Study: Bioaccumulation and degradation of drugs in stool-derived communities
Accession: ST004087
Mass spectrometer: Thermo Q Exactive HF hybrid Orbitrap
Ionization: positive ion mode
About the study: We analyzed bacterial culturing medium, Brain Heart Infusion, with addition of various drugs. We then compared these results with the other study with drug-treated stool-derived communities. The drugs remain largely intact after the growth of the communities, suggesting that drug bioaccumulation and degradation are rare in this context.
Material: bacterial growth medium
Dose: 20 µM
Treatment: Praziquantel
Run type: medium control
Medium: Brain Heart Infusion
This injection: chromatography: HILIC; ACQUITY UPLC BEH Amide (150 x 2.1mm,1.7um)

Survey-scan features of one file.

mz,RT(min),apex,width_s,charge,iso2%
282.1814,2.73,7.9e5,3,-,-
430.3025,2.73,7.4e5,6,-,-
239.1140,2.73,6.8e5,5,-,-
387.1511,2.73,6.2e5,2,-,-
224.1129,2.73,5.0e5,4,-,-
354.2138,2.73,4.7e5,2,-,-
472.2043,2.73,4.6e5,3,-,-
278.1240,2.73,3.4e5,5,-,-
357.1771,2.74,4.0e6,2,1,-
376.1717,2.74,3.3e6,5,1,-
91.5521,2.74,2.7e6,2,-,-
212.1759,2.74,2.0e6,2,-,-
91.5540,2.74,1.8e6,2,-,-
450.2561,2.74,1.7e6,3,-,-
458.2248,2.74,1.3e6,3,-,-
559.3275,2.74,1.2e6,2,-,-
516.2668,2.74,1.1e6,3,-,-
393.2499,2.74,8.8e5,3,-,-
385.2559,2.74,8.0e5,7,-,-
471.2568,2.74,7.2e5,7,-,-
193.1317,2.74,6.7e5,4,-,-
338.1351,2.74,6.6e5,2,-,-
223.1554,2.74,5.9e5,2,-,-
447.2086,2.74,5.8e5,3,-,-
241.1297,2.74,5.8e5,5,-,-
234.1239,2.74,5.7e5,2,-,-
280.1675,2.74,4.4e5,3,-,-
269.1244,2.74,4.0e5,4,-,-
352.1984,2.74,3.8e5,3,-,-
300.1553,2.74,3.5e5,4,-,-
225.1235,2.74,3.3e5,3,-,-
110.0716,2.75,2.1e6,3,-,-
251.1504,2.75,1.5e6,2,-,-
478.2303,2.75,1.4e6,2,1,-
316.1506,2.75,1.3e6,3,-,-
275.1351,2.75,1.1e6,2,-,-
284.1221,2.75,8.6e5,2,-,-
322.1435,2.75,7.5e5,2,-,-
474.3290,2.75,7.1e5,2,-,-
288.1665,2.75,6.7e5,3,-,-
354.0791,2.75,5.2e5,2,-,-
91.8031,2.75,4.1e5,2,-,-
359.2654,2.75,4.7e6,5,-,-
310.1400,2.75,3.3e6,2,-,-
157.0973,2.75,2.1e6,2,-,-
231.1108,2.75,1.9e6,2,-,-
595.3206,2.75,1.8e6,2,-,-
543.2777,2.75,1.6e6,2,-,-
129.1024,2.75,1.6e6,2,-,-
263.1141,2.75,1.4e6,2,-,-
416.2868,2.75,1.4e6,6,1,-
375.2392,2.75,1.1e6,2,-,-
361.2084,2.75,1.1e6,5,-,-
328.1979,2.75,9.9e5,2,-,-
64.7019,2.75,9.4e5,2,-,-
515.2832,2.75,8.8e5,5,-,-
218.1138,2.75,8.8e5,4,-,-
295.2495,2.75,8.2e5,2,-,-
386.2035,2.75,7.5e5,3,-,-
562.2724,2.75,7.5e5,5,-,-
279.1455,2.75,6.6e5,2,-,-
265.1298,2.75,5.9e5,2,-,-
363.1870,2.75,5.5e5,3,-,-
227.1391,2.75,5.4e5,4,-,-
674.2998,2.75,5.2e5,2,-,-
377.2217,2.75,5.1e5,2,-,-
496.7618,2.75,5.0e5,2,-,-
64.7030,2.75,5.0e5,2,-,-
240.1708,2.75,4.6e5,3,-,-
145.5788,2.75,4.6e5,2,-,-
443.7336,2.75,4.0e5,2,-,-
476.2621,2.75,3.3e5,2,-,-
437.2510,2.76,3.1e6,5,-,-
345.2499,2.76,2.9e6,2,-,-
360.1502,2.76,2.7e6,2,1,-
573.3146,2.76,2.4e6,2,1,-
687.3336,2.76,1.9e6,2,2,-
357.2499,2.76,1.8e6,5,-,-
179.1285,2.76,1.4e6,2,-,-
659.3364,2.76,1.1e6,2,-,-
253.1295,2.76,6.8e5,4,-,-
326.1349,2.76,6.2e5,2,-,-
661.2868,2.76,5.8e5,2,-,-
654.8616,2.76,4.2e5,3,-,-
184.1081,2.76,3.7e5,2,-,-
374.6889,2.77,4.5e6,2,2,-
142.0976,2.77,3.3e6,2,-,-
336.2283,2.77,3.3e6,2,1,-
422.2496,2.77,1.7e6,3,-,-
557.3662,2.77,1.5e6,3,-,-
304.1616,2.77,1.5e6,2,-,-
446.2249,2.77,1.1e6,3,-,-
287.1172,2.77,1.0e6,2,-,-
718.3611,2.77,6.4e5,2,-,-
254.6479,2.77,5.5e5,2,-,-
638.4236,2.77,4.8e5,4,-,-
149.0268,2.77,4.4e6,2,-,-
334.1610,2.77,4.3e6,4,1,-
368.2301,2.77,2.9e6,2,-,-
253.0934,2.77,2.8e6,2,-,-
233.1498,2.77,1.8e6,2,-,-
653.3628,2.77,1.6e6,2,1,46
180.0866,2.77,1.0e6,3,-,-
170.1653,2.77,9.1e5,2,-,-
432.2082,2.77,8.1e5,3,-,-
408.1978,2.77,8.0e5,6,-,-
334.1440,2.77,7.9e5,3,-,-
274.1765,2.77,4.6e5,3,-,-
601.3187,2.77,4.2e5,5,-,-
496.2147,2.77,4.2e5,2,-,-
289.1397,2.77,3.6e5,2,-,-
231.0977,2.78,2.4e6,2,-,-
364.1617,2.78,2.3e6,2,-,-
383.2039,2.78,2.1e6,2,1,-
274.0920,2.78,2.0e6,4,-,-
502.2511,2.78,2.0e6,2,-,-
188.0352,2.78,1.5e6,2,-,-
722.3182,2.78,1.5e6,3,1,-
357.1883,2.78,1.2e6,3,-,-
361.1984,2.78,1.2e6,3,-,-
328.6937,2.78,1.2e6,3,2,-
303.1457,2.78,1.0e6,2,-,-
499.2597,2.78,8.9e5,2,-,-
409.1820,2.78,5.9e5,5,-,-
136.0618,2.78,5.9e5,8,-,-
454.1934,2.78,5.9e5,2,-,-
309.1295,2.78,4.5e5,2,-,-
404.7559,2.78,4.4e5,2,-,-
429.7310,2.78,3.6e5,3,-,-
230.1863,2.79,4.6e6,2,-,-
340.1980,2.79,4.3e6,2,1,-
656.3804,2.79,3.3e6,3,1,-
430.2299,2.79,3.3e6,2,1,-
389.2033,2.79,3.1e6,2,-,-
519.2295,2.79,2.5e6,2,-,-
252.1710,2.79,1.9e6,3,-,-
345.1770,2.79,1.7e6,2,-,-
423.2601,2.79,1.2e6,2,-,-
265.0850,2.79,1.1e6,3,-,-
296.0660,2.79,8.4e5,2,-,-
623.3165,2.79,8.1e5,2,-,-
333.1658,2.79,7.1e5,2,-,-
424.2193,2.79,6.2e5,3,-,-
390.7522,2.79,5.1e5,2,-,-
184.0734,2.79,4.0e6,2,-,-
125.0000,2.79,3.1e6,2,-,-
263.1063,2.79,2.6e6,3,-,-
545.3079,2.79,2.5e6,2,-,-
256.9526,2.79,1.9e6,2,-,-
198.1237,2.79,1.7e6,2,-,-
612.3008,2.79,1.3e6,1,-,-
64.7777,2.79,1.2e6,2,-,-
650.3670,2.79,1.1e6,2,-,-
573.2884,2.79,1.0e6,2,-,-
433.1930,2.79,9.5e5,3,-,-
64.7787,2.79,9.2e5,2,-,-
523.2263,2.79,8.5e5,1,-,-
467.2615,2.79,6.5e5,3,-,-
98.9846,2.79,5.6e5,2,-,-
527.2110,2.79,4.6e5,1,-,-
502.3232,2.79,4.0e5,4,-,-
477.2194,2.80,2.2e6,2,-,-
259.2756,2.80,2.1e6,2,-,-
551.2846,2.80,1.5e6,1,-,-
83.0608,2.80,1.2e6,3,-,-
327.1665,2.80,8.8e5,7,-,-
394.1284,2.80,6.6e5,2,-,-
256.9447,2.80,5.9e5,1,-,-
303.1550,2.80,5.1e5,3,-,-
109.0690,2.80,2.8e6,2,-,-
325.0430,2.80,1.7e6,2,-,-
329.1823,2.80,1.7e6,3,-,-
608.2964,2.80,1.3e6,2,-,-
780.4978,2.80,9.8e5,3,-,-
239.1391,2.80,9.6e5,4,-,-
440.2253,2.80,9.3e5,1,-,-
292.1501,2.80,8.0e5,4,-,-
245.1262,2.80,6.9e5,2,-,-
449.2239,2.80,6.9e5,3,-,-
442.2777,2.80,6.3e5,7,-,-
479.2712,2.80,4.7e5,3,-,-
293.1900,2.80,3.4e5,2,-,-
333.1921,2.81,3.3e6,2,1,-
431.2139,2.81,2.2e6,7,-,-
588.2990,2.81,2.1e6,2,-,-
274.1396,2.81,1.6e6,6,-,-
192.0867,2.81,1.4e6,3,-,-
390.1981,2.81,1.2e6,1,-,-
227.1028,2.81,9.9e5,4,-,-
61.0317,2.81,9.8e5,2,-,-
423.2354,2.81,8.5e5,5,-,-
598.3923,2.81,7.7e5,2,-,-
430.2771,2.81,7.5e5,4,-,-
61.0326,2.81,7.5e5,2,-,-
438.2539,2.81,6.8e5,5,-,-
63.2034,2.81,5.8e5,2,-,-
297.1080,2.81,5.6e5,2,-,-
660.3206,2.81,5.4e5,4,-,-
72.0511,2.81,5.3e5,5,-,-
456.2929,2.81,4.7e5,4,-,-
